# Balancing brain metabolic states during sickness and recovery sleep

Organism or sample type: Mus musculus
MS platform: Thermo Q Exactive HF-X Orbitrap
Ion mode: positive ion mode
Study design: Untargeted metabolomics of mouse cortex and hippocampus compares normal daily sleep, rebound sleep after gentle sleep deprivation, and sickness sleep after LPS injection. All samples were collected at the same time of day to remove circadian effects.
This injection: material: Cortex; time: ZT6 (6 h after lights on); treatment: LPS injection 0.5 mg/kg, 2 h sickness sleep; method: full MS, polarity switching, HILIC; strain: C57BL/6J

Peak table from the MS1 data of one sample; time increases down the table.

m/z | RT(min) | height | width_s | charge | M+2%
159.076 | 2.99 | 1.1e6 | 7 | - | -
245.149 | 2.99 | 1.0e6 | 7 | - | -
147.065 | 2.99 | 7.5e5 | 6 | - | -
110.060 | 2.99 | 4.8e5 | 11 | - | -
200.164 | 2.99 | 3.7e5 | 18 | - | -
171.112 | 3.01 | 3.3e6 | 4 | - | -
88.021 | 3.01 | 6.7e5 | 8 | - | -
193.108 | 3.01 | 6.0e5 | 16 | - | -
139.050 | 3.01 | 4.0e5 | 9 | - | -
194.084 | 3.03 | 4.5e6 | 4 | - | -
380.255 | 3.03 | 9.5e5 | 4 | - | -
84.055 | 3.03 | 8.7e5 | 6 | - | -
191.048 | 3.03 | 7.6e5 | 10 | - | -
260.185 | 3.03 | 6.4e5 | 6 | - | -
165.077 | 3.03 | 4.1e5 | 4 | - | -
90.055 | 3.03 | 3.9e5 | 17 | - | -
126.066 | 3.03 | 3.9e5 | 8 | - | -
164.093 | 3.03 | 3.9e5 | 4 | - | -
155.106 | 3.03 | 3.3e5 | 88 | - | -
142.086 | 3.03 | 3.1e5 | 17 | - | -
250.093 | 3.05 | 1.5e6 | 7 | 1 | -
132.065 | 3.05 | 7.8e5 | 11 | - | -
179.092 | 3.05 | 4.9e5 | 7 | - | -
128.045 | 3.05 | 4.0e5 | 60 | - | -
240.071 | 3.05 | 4.0e5 | 17 | - | -
111.080 | 3.05 | 3.5e5 | 16 | - | -
196.118 | 3.06 | 6.6e5 | 6 | - | -
152.082 | 3.06 | 5.0e5 | 4 | - | -
545.459 | 3.06 | 4.4e5 | 62 | - | -
156.076 | 3.06 | 3.3e5 | 4 | - | -
117.066 | 3.06 | 2.8e5 | 10 | - | -
122.081 | 3.08 | 1.5e6 | 57 | - | -
196.080 | 3.08 | 2.9e5 | 80 | - | -
209.128 | 3.10 | 6.4e5 | 8 | - | -
212.089 | 3.10 | 4.0e5 | 11 | - | -
315.157 | 3.10 | 3.0e5 | 51 | - | -
86.060 | 3.12 | 1.3e6 | 129 | - | -
212.089 | 3.12 | 4.8e5 | 24 | - | -
383.216 | 3.12 | 2.8e5 | 112 | - | -
323.180 | 3.12 | 2.7e5 | 18 | - | -
